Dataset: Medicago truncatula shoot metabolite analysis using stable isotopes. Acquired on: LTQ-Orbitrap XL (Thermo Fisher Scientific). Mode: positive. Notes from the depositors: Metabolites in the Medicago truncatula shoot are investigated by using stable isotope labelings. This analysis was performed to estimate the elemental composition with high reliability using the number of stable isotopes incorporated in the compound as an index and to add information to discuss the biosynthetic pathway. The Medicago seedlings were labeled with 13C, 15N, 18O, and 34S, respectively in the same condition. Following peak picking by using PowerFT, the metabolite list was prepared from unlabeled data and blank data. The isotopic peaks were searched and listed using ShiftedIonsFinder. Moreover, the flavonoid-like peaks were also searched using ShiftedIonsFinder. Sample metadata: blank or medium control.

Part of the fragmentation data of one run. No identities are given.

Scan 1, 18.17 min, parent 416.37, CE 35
258.64   5
286.18   5
295.20   4
331.17   5
353.15   6
370.05   20
371.16   100
372.84   5
374.74   6
392.60   5
397.78   13

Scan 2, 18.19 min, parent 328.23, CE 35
283.19   100

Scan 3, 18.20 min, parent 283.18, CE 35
89.07   61
133.06   100
134.13   19
177.10   90
195.18   20
211.19   9
212.21   5
221.18   8
239.31   18
241.21   6
247.39   6
255.23   7
265.14   29
268.27   5

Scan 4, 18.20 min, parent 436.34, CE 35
391.17   18
392.06   100

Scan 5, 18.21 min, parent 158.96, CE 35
77.01   5
90.87   19
96.88   100
106.96   6
112.97   6
115.00   18
116.96   8
117.93   12
128.89   10
138.25   6
147.02   6

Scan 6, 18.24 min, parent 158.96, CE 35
76.96   4
90.91   22
96.89   100
106.94   7
112.93   5
115.00   22
116.94   8
117.99   14
128.87   9
131.03   5
140.95   4

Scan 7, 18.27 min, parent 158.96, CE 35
90.97   11
96.93   35
106.95   54
114.96   7
116.04   4
116.93   100
118.00   6
137.42   5
138.33   4
146.40   8

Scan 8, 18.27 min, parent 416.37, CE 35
259.05   7
331.00   5
353.25   4
370.19   16
371.12   100
375.43   5
397.97   8
398.88   5

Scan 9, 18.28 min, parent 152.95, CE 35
71.00   8
79.13   4
93.07   17
95.03   45
96.49   8
97.15   13
107.10   17
109.10   34
110.01   6
111.03   46
112.01   100
122.97   5
124.10   7
125.09   33
125.98   18
129.98   6
131.94   7
132.61   9
134.16   7
135.15   84
141.05   18
144.06   9

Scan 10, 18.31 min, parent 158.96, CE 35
90.96   6
96.87   42
106.96   53
115.01   8
116.95   100
118.02   6
137.66   12
141.15   5
146.38   7
147.21   4

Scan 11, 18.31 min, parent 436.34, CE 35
391.98   100

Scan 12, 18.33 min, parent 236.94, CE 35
86.01   17
87.07   12
179.17   5
180.33   6
191.19   4
194.12   4
195.23   9
195.97   52
208.30   7
209.31   5
213.84   15
218.97   100
219.95   5
221.21   14
222.22   5
237.08   24

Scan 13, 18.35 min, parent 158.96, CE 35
90.91   22
96.95   100
106.86   5
113.01   6
115.05   17
117.01   8
117.89   13
129.00   8
137.92   4
146.75   5

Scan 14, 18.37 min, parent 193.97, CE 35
57.91   5
134.96   27
152.87   100
162.10   5
176.13   10

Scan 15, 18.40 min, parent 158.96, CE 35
77.05   4
90.86   21
96.92   100
106.97   6
112.94   5
114.97   20
116.91   7
117.90   12
128.98   9
138.02   5

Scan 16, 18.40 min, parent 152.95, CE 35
70.95   9
81.08   11
83.07   5
93.12   25
95.04   35
96.89   15
107.13   21
109.11   51
110.33   7
111.07   66
111.95   98
124.07   10
125.05   37
126.13   22
129.92   10
132.37   12
134.32   15
135.15   100
136.12   7
140.69   13
143.27   7
144.12   6

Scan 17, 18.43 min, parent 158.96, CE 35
91.02   8
96.93   50
106.92   53
114.96   10
116.22   5
116.93   100
117.95   5
137.52   9
146.48   11

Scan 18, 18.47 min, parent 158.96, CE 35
90.97   8
96.86   38
106.92   50
114.98   9
116.11   5
116.98   100
117.97   5
137.45   6
138.22   4
146.38   8

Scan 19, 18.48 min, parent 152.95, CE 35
56.93   4
81.03   7
93.06   13
94.98   27
97.01   10
107.15   15
109.03   32
110.27   5
111.13   36
111.99   68
125.09   28
126.04   10
132.24   13
132.95   6
134.02   7
135.04   100
136.10   5
140.79   12
141.50   9
143.55   8

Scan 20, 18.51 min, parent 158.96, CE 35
90.91   10
96.99   35
106.92   51
115.07   9
116.88   100
117.99   5
128.94   4
137.71   6
141.11   4
146.51   8

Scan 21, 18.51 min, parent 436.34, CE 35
390.91   11
392.07   100

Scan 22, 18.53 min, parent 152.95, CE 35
80.96   5
83.04   5
89.31   4
93.06   23
94.98   25
97.07   5
107.05   19
109.09   39
110.24   7
111.04   42
112.03   89
125.02   36
126.05   15
129.92   7
132.26   15
134.18   6
135.06   100
136.11   5
141.11   12

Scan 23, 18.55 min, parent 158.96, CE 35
90.91   15
96.91   100
106.97   5
114.98   21
116.99   6
118.02   12
128.99   8
138.11   6
146.75   4

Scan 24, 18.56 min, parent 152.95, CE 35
93.04   32
94.97   35
97.03   19
107.15   20
109.07   49
110.18   6
110.96   41
111.91   97
123.97   7
125.02   35
126.05   25
126.95   5
132.00   7
132.71   8
133.91   6
135.07   100
136.23   8
140.84   15
141.57   4
143.14   6

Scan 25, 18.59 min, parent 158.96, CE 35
90.97   9
96.90   35
106.96   51
114.94   7
116.95   100
117.95   6
137.65   7
146.43   7

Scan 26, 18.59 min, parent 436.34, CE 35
391.98   100

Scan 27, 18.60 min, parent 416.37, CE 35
254.35   5
258.88   10
317.01   6
331.21   9
345.22   4
347.97   7
353.23   7
357.39   6
358.35   4
370.32   35
371.20   100
374.76   21
387.86   5
392.31   4
397.92   12
404.39   10

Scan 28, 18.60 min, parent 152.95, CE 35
70.95   4
91.02   5
93.01   19
95.01   43
96.03   4
97.13   16
107.03   23
108.15   5
109.12   30
110.15   6
111.05   49
111.96   82
124.99   32
126.01   13
126.98   5
129.98   8
132.29   27
134.14   9
135.05   100
141.54   5
143.93   5
153.07   5

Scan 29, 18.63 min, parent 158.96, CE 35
90.94   9
96.91   36
106.91   51
114.93   8
116.30   6
116.92   100
117.90   6
137.45   6
141.07   4
146.35   7

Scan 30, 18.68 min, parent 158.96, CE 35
76.93   5
90.95   25
96.98   100
106.97   5
113.06   5
115.02   21
116.97   9
117.97   15
128.97   8
137.95   6
141.11   4
